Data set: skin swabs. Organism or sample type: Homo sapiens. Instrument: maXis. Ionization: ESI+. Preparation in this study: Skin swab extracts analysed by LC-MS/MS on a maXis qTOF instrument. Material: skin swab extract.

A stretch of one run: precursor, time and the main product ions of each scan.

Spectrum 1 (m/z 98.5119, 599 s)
77.999 50
78.999 100
84.941 32
87.005 55
88.003 80
90.862 8
93.000 69
97.009 95

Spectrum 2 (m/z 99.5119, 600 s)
78.998 40
81.936 13
84.994 21
87.001 57
88.003 100
89.000 64
90.006 11
90.112 15
90.949 13
91.005 12
93.000 13
96.008 18
97.008 33
97.931 18
98.007 69

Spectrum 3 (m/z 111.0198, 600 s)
77.998 3
82.997 5
83.997 4
87.003 15
88.005 12
89.003 3
90.006 8
91.007 5
96.007 3
97.008 9
98.009 3
99.012 23
99.947 2
100.012 17
101.010 5
106.015 2
109.018 3
111.020 100

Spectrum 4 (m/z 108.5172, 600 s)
81.937 61
86.004 52
87.004 100
90.903 52
99.921 47
100.941 43

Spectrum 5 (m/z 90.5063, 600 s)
77.996 32
87.003 100
88.004 61
88.024 14
89.000 14

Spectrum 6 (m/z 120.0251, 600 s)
76.928 35
78.981 40
97.015 100
100.956 39
103.958 7
108.957 10
109.961 36
110.906 45
111.962 68
112.984 48
113.941 26
113.963 46
113.980 48
114.976 27
116.972 44
